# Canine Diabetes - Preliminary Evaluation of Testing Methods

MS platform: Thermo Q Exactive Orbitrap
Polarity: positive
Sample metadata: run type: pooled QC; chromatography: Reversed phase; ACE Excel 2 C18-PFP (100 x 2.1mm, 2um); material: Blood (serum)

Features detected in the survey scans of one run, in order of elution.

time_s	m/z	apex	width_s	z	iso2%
41	162.5597	9.5e4	2	-	-
41	206.0814	6.1e5	2	2	-
41	271.0600	5.6e5	2	-	-
41	169.0976	4.9e5	2	-	-
41	287.0322	4.5e5	2	1	-
41	162.0437	4.1e5	2	2	-
41	132.0702	3.7e5	2	-	-
41	133.0765	2.9e5	2	-	-
41	166.0166	2.7e5	2	-	-
41	86.0648	2.4e5	2	-	-
41	151.0871	2.0e5	2	-	-
41	151.0518	1.4e5	2	-	-
41	143.9585	1.3e5	3	-	-
41	186.1016	1.3e5	2	-	-
41	70.0650	1.2e5	2	-	-
41	126.9981	1.1e5	4	-	-
41	205.5781	9.4e4	2	-	-
41	132.0300	4.9e5	1	-	-
41	150.5358	4.3e5	2	-	-
41	233.1214	2.0e5	1	-	-
41	203.1281	1.8e5	2	-	-
41	82.5371	1.5e5	3	-	-
41	113.0535	1.3e5	2	-	-
41	147.9897	1.1e5	3	-	-
41	85.0586	1.0e5	2	-	-
41	269.9756	1.0e5	2	-	-
41	307.0533	9.6e4	1	-	-
42	118.9425	7.4e5	3	-	-
42	102.0338	6.7e5	3	-	-
42	192.0739	6.2e5	1	-	-
42	133.5441	2.9e5	2	-	-
42	157.9736	2.0e5	3	-	-
42	176.9715	1.9e5	4	-	-
42	249.0952	1.9e5	1	-	-
42	294.9053	1.9e5	2	-	-
42	176.9802	1.8e5	2	-	-
42	175.5380	1.7e5	1	-	-
42	101.5276	1.4e5	3	-	-
42	184.5436	1.3e5	1	-	-
42	153.5549	1.2e5	2	-	-
42	140.0526	1.2e5	2	-	-
42	141.5306	1.1e5	2	-	-
42	97.9684	9.5e4	3	-	-
42	130.0078	6.6e5	3	-	-
42	81.5206	5.3e5	3	-	-
42	136.9530	4.7e5	3	-	-
42	112.0065	4.2e5	2	-	-
42	98.5120	3.7e5	3	-	-
42	139.9631	3.6e5	3	-	-
42	198.0004	3.0e5	2	-	-
42	180.0763	2.9e5	2	-	-
42	184.9689	2.6e5	2	-	-
42	200.9953	2.5e5	3	-	-
42	134.9866	2.4e5	3	-	-
42	186.9560	2.1e5	3	-	-
42	135.9452	1.8e5	3	-	-
42	92.5222	1.8e5	3	-	-
42	199.9963	1.7e5	2	-	-
42	161.9689	1.7e5	3	-	-
42	128.9980	1.7e5	1	-	-
42	130.0165	1.6e5	2	-	-
42	329.9421	1.5e5	2	-	-
42	207.9848	1.5e5	2	-	-
42	79.5195	1.2e5	3	-	-
42	182.0920	1.1e5	2	-	-
42	136.4817	1.0e5	2	-	-
42	220.9672	9.6e4	2	-	-
42	152.0816	7.7e5	2	1	-
42	70.0125	7.1e5	3	-	-
42	148.0036	4.7e5	2	-	-
42	91.0274	4.6e5	3	-	-
42	132.5198	3.5e5	2	-	-
42	106.9918	2.8e5	3	-	-
42	131.5006	2.1e5	2	-	-
42	186.9804	2.1e5	3	-	-
42	177.9794	2.1e5	3	-	-
42	110.0087	1.4e5	3	-	-
42	123.5146	1.4e5	1	-	-
42	160.9722	1.1e5	3	-	-
42	100.9315	1.1e5	3	-	-
42	105.5472	1.0e5	2	-	-
42	171.0890	4.4e5	2	-	-
42	403.0924	3.5e5	2	1	-
42	108.5363	2.7e5	3	-	-
42	74.0235	2.4e5	2	-	-
42	140.5059	1.8e5	1	-	-
42	102.0130	1.7e5	3	-	-
42	259.0590	9.8e4	1	-	-
43	312.9792	6.6e5	2	1	-
43	222.0526	3.6e5	1	2	-
43	100.0327	3.1e5	3	-	-
43	342.0059	2.9e5	1	-	-
43	152.9973	1.6e5	4	-	-
43	213.0472	1.1e5	1	-	-
43	109.0760	1.0e5	3	-	-
43	138.0338	9.9e4	3	-	-
43	330.9898	6.2e5	2	1	-
43	97.0076	1.7e5	4	-	-
43	185.0229	1.5e5	3	-	-
43	294.0391	1.3e5	2	-	-
43	96.0674	1.3e5	2	-	-
43	304.0235	1.3e5	2	-	-
43	177.0551	1.0e5	1	-	-
43	81.0444	8.9e4	2	-	-
43	269.0172	5.8e5	2	-	-
43	322.0340	5.6e5	2	1	-
43	216.9919	2.6e5	2	-	-
43	346.9493	2.5e5	2	-	-
43	350.0289	2.3e5	1	-	-
43	163.0179	2.0e5	2	-	-
43	364.9600	2.0e5	2	-	-
43	244.9865	1.9e5	2	-	-
43	217.9968	1.3e5	2	-	-
43	478.9823	1.2e5	1	-	-
43	198.9807	9.8e4	2	-	-
43	173.0020	9.6e4	2	-	-
43	156.0264	2.9e5	2	-	-
43	191.0126	2.9e5	2	-	-
43	108.9138	1.4e5	5	-	-
43	336.0495	1.3e5	1	-	-
43	207.0074	1.2e5	2	-	-
43	306.0392	1.1e5	1	-	-
43	254.0440	9.9e4	1	-	-
43	252.9685	2.5e5	2	-	-
43	284.9791	2.0e5	2	-	-
43	204.0175	1.5e5	3	-	-
43	174.0070	1.2e5	2	-	-
43	106.0861	1.1e5	2	-	-
43	216.0176	1.0e5	2	-	-
44	154.0473	2.2e5	2	-	-
44	256.9844	9.9e4	2	-	-
44	229.0604	9.0e4	2	-	-
45	102.0913	2.0e5	69	-	-
45	263.1107	1.8e5	3	1	-
45	325.0811	9.2e4	3	-	-
45	212.1025	5.2e5	4	1	-
45	170.0422	2.8e5	2	-	-
45	126.9243	1.2e5	5	-	-
45	130.0498	7.2e5	3	1	-
45	121.5701	5.4e5	4	-	-
45	84.0444	1.4e5	5	-	-
45	145.9446	1.0e5	3	-	-
45	115.9574	1.0e5	3	-	-
45	132.9838	9.2e4	3	-	-
46	150.1122	4.1e5	2	-	-
46	151.9370	2.2e5	4	-	-
46	168.9605	1.2e5	3	-	-
46	149.9401	6.9e5	5	-	-
46	131.9297	5.5e5	5	-	-
46	198.0845	3.7e5	2	1	-
46	120.0766	3.7e5	4	-	-
46	174.9528	2.7e5	5	-	-
46	120.1019	2.0e5	2	-	-
46	114.0550	2.1e5	10	-	-
46	113.0708	1.8e5	2	1	-
46	260.0548	1.4e5	2	-	-
46	167.0737	1.4e5	2	-	-
46	177.0995	1.1e5	2	-	-
46	171.9916	3.2e5	67	-	-
47	177.0066	2.8e5	2	1	-
47	95.5229	2.0e5	2	-	-
47	104.5281	1.7e5	2	-	-
47	164.1279	1.1e5	2	-	-
47	192.9790	1.0e5	2	-	-
47	86.0600	6.5e5	2	1	-
48	113.9636	6.3e5	65	-	-
48	142.9616	1.4e5	3	-	-
49	115.0866	1.3e5	2	-	-
50	138.0523	4.5e5	2	1	-
50	186.9560	2.0e5	49	-	-
50	185.0229	1.5e5	40	-	-
50	117.0671	9.2e4	2	-	-
51	70.0651	3.6e5	2	-	-
51	186.9805	2.5e5	65	-	-
51	135.9452	2.2e5	65	-	-
51	108.5364	2.2e5	22	-	-
51	177.9795	2.0e5	48	-	-
51	162.0071	3.6e5	65	-	-
51	132.0034	2.1e5	66	-	-
51	176.9715	2.1e5	45	-	-
51	126.9896	1.4e5	66	-	-
51	156.0418	1.3e5	4	-	-
52	200.9953	2.6e5	39	-	-
52	223.9878	1.4e5	66	-	-
52	180.9895	1.9e5	65	-	-
52	131.9740	1.5e5	65	-	-
53	173.0511	1.0e5	2	-	-
53	139.0668	2.1e5	2	-	-
53	252.1738	1.5e5	1	-	-
53	269.1832	1.1e5	1	-	-
53	132.0767	5.4e5	2	1	-
53	136.0925	3.0e5	2	-	-
53	111.0391	2.7e5	24	-	-
53	270.1356	1.2e5	1	-	-
54	144.0652	7.1e5	2	1	-
54	97.0284	3.0e5	40	-	-
54	184.0577	1.3e5	2	-	-
54	100.0327	3.9e5	66	-	-
54	248.1539	1.2e5	1	-	-
54	184.9851	5.7e5	66	-	-
54	110.0086	1.6e5	66	-	-
54	139.9632	3.9e5	65	-	-
54	101.5275	1.6e5	60	-	-
54	253.1264	1.4e5	3	-	-
54	100.9315	1.1e5	65	-	-
54	97.9684	9.9e4	65	-	-
55	86.0600	6.6e5	2	1	-
55	82.0263	1.4e5	29	-	-
55	126.0519	9.0e4	2	-	-
55	115.0632	4.0e5	2	1	-
55	117.0849	3.1e5	2	-	-
55	289.0462	9.4e4	2	-	-
55	123.0441	9.2e4	72	-	-
55	152.0218	2.2e5	3	-	-
56	127.0723	1.4e5	2	-	-
56	152.9468	1.0e5	63	-	-
57	274.0824	3.8e5	2	1	-
57	155.0537	1.1e5	2	-	-
57	118.5168	4.0e5	2	-	-
57	299.0587	1.2e5	2	-	-
57	222.9943	9.0e4	2	-	-
59	157.9736	2.6e5	65	-	-
61	153.9555	9.1e4	65	-	-
61	156.0419	1.6e5	51	-	-
61	112.0321	7.1e5	2	-	-
61	135.0347	4.7e5	2	-	-
61	89.0294	4.2e5	2	-	-
61	134.0267	3.4e5	2	-	-
61	291.0437	1.1e5	2	-	-
61	161.9945	9.8e4	2	-	-
61	180.0322	3.8e5	2	1	-
61	163.0132	2.9e5	2	2	-
61	118.0320	9.7e4	2	-	-
62	114.0549	2.1e5	280	-	-
62	160.9722	1.2e5	65	-	-
63	80.0495	4.2e5	3	1	-
64	289.1185	1.2e5	3	-	-
64	267.1367	2.6e5	2	1	-
65	142.9616	1.4e5	6	-	-
65	237.1262	1.1e5	3	-	-
67	142.9617	1.5e5	1	-	-
67	142.9616	1.3e5	3	-	-
70	97.5337	1.0e5	64	-	-
70	121.0962	1.4e5	2	-	-
71	142.9613	1.3e5	2	-	-
72	174.9912	2.2e5	2	-	-
72	193.0015	9.5e4	2	-	-
72	115.0284	3.7e5	2	-	-
72	103.5204	2.2e5	2	-	-
72	106.0231	9.9e4	2	-	-
73	204.0975	5.5e5	2	1	-
73	142.9614	1.2e5	3	-	-
75	142.9614	1.2e5	2	-	-
76	143.0393	1.1e5	47	-	-
76	100.0290	1.4e5	65	-	-
76	141.9776	1.0e5	53	-	-
77	167.0125	7.3e5	70	-	-
77	150.0139	5.0e5	65	-	-
77	162.9971	2.0e5	61	1	16
77	142.9617	1.3e5	6	-	-
77	97.9913	1.3e5	66	-	-
77	145.0350	2.2e5	48	-	-
77	82.5371	2.1e5	17	-	-
77	151.0349	1.8e5	64	-	-
77	119.0010	9.9e4	64	-	-
78	91.0274	7.2e5	65	-	-
79	98.5121	3.4e5	14	-	-
79	92.5223	2.7e5	64	-	-
79	102.5355	1.2e5	52	-	-
79	91.0243	1.3e5	65	-	-
80	167.9768	1.2e5	65	-	-
81	122.0191	5.5e5	65	-	-
82	139.9820	7.4e5	66	-	-
82	137.9867	1.0e5	65	-	-
82	142.9617	1.4e5	5	-	-
83	172.0399	1.2e5	3	-	-
83	104.0527	6.2e5	3	1	6
83	161.9689	1.8e5	65	-	-
83	88.5248	1.4e5	65	-	-
83	129.9788	9.9e4	66	-	-
87	124.0968	1.3e5	3	-	-
87	107.0702	1.3e5	3	-	-
91	142.9616	1.2e5	5	-	-
93	142.9615	1.1e5	3	-	-
95	227.0764	7.4e5	3	1	-
95	142.9616	1.2e5	1	-	-
95	171.0136	1.1e5	3	-	-
100	81.0142	9.0e4	65	-	-
100	128.0191	4.8e5	66	-	-
100	79.5195	1.6e5	66	-	-
101	144.9919	1.5e5	65	-	-
101	125.0025	2.1e5	65	-	-
102	99.0033	2.7e5	65	-	-
102	176.9803	9.7e4	65	-	-
102	116.9661	3.8e5	66	-	-
102	106.9919	1.8e5	66	-	-
102	142.9617	1.2e5	10	-	-
102	93.0154	9.3e4	57	-	-
103	83.0216	3.1e5	53	-	-
103	187.9864	1.1e5	65	-	-
104	89.0710	1.1e5	4	-	-
106	148.9758	7.3e5	65	-	-
106	189.0188	2.5e5	3	-	-
106	167.0369	1.3e5	3	-	-
106	120.9807	7.2e5	66	-	-
106	104.5233	1.1e5	4	-	-
107	130.0498	5.0e5	3	1	-
107	97.0077	1.4e5	65	-	-
107	200.9719	1.0e5	66	-	-
107	142.9617	1.2e5	3	-	-
108	130.9652	5.3e5	66	-	-
108	126.9980	2.9e5	65	-	-
108	134.9867	1.9e5	66	-	-
108	164.9478	1.6e5	33	-	-
108	166.9861	1.4e5	29	-	-
109	152.9972	1.8e5	57	-	-
109	144.9609	9.1e4	54	-	-
109	105.0032	2.0e5	36	1	-
110	121.0719	1.6e5	5	-	-
110	142.9618	1.2e5	3	-	-
111	238.9667	1.1e5	2	-	-
111	248.9912	5.0e5	7	1	-
111	157.5221	2.5e5	7	-	-
111	230.9801	2.2e5	2	-	-
111	139.0424	2.1e5	3	-	-
111	147.5090	2.0e5	7	-	-
111	143.0098	1.5e5	3	-	-
111	264.9636	3.1e5	7	-	-
111	235.0019	1.1e5	3	-	-
112	262.9966	3.5e5	7	-	-
112	292.9582	3.2e5	7	-	-
112	255.0089	2.5e5	7	-	-
112	134.0044	2.5e5	4	-	-
112	124.9989	2.3e5	6	-	-
112	261.0083	1.5e5	2	-	-
112	326.9938	1.4e5	2	-	-
112	115.9937	1.1e5	2	-	-
112	204.0189	3.5e5	5	-	-
112	290.9813	1.2e5	2	-	-
112	423.5090	1.1e5	4	-	-
112	289.9806	9.8e4	3	-	-
112	285.0179	2.0e5	5	-	-
112	203.0017	1.1e5	2	-	-
112	114.0911	9.6e4	2	-	-
112	431.4952	9.1e4	2	-	-
112	119.0895	2.5e5	10	-	-
112	112.0109	2.4e5	3	-	-
112	149.0325	4.7e5	3	-	-
112	621.0529	2.7e5	4	-	-
112	223.0395	1.6e5	4	-	-
112	213.0678	1.2e5	2	-	-
113	311.5318	6.1e5	3	2	-
113	87.0073	5.1e5	4	-	-
113	310.0166	4.7e5	3	-	-
113	430.9944	2.4e5	4	-	-
113	159.0169	2.3e5	3	-	-
113	291.0096	1.8e5	3	-	-
113	426.0174	1.5e5	5	-	-
113	445.0001	3.2e5	4	-	-
113	429.0257	2.4e5	5	-	-
113	443.9914	1.5e5	2	-	-
113	105.0181	9.5e4	2	-	-
113	204.5195	9.3e4	5	-	-
113	252.0703	5.7e5	3	-	-
113	404.0338	3.6e5	3	2	-
113	314.0398	3.6e5	3	-	-
113	215.5189	1.8e5	5	-	-
113	282.0819	1.8e5	3	-	-
113	436.9844	1.5e5	4	-	-
113	519.0214	1.5e5	4	2	-
113	113.0233	1.3e5	73	-	-
113	117.0180	1.2e5	2	-	-
113	244.1115	7.5e5	4	-	-
113	226.0550	4.4e5	4	-	-
113	428.9771	3.8e5	4	-	-
113	253.0655	3.5e5	4	-	-
113	214.0032	3.4e5	5	-	-
113	415.0393	2.2e5	3	-	-
113	631.0053	1.3e5	3	-	-
113	218.0848	1.3e5	3	-	-
113	237.0096	1.2e5	4	-	-
113	72.0070	1.0e5	2	-	-
113	230.0963	9.6e4	3	-	-
113	116.0244	3.1e5	3	-	-
113	219.9932	2.9e5	6	-	-
113	220.0316	2.3e5	3	-	-
113	430.4907	1.3e5	2	-	-
113	115.0024	1.3e5	3	-	-
113	288.9829	1.3e5	4	-	-
114	169.0357	1.6e5	4	-	-
114	165.0390	1.6e5	3	-	-
114	127.0389	1.1e5	19	-	-
114	214.6842	9.8e4	1	-	-
114	104.0706	1.4e5	8	-	-
114	442.9758	9.4e4	1	-	-
114	133.0316	1.6e5	3	-	-
114	169.0103	1.4e5	6	-	-
114	189.5066	1.2e5	5	-	-
114	103.0389	1.9e5	93	-	-
114	70.0126	4.2e5	2	-	-
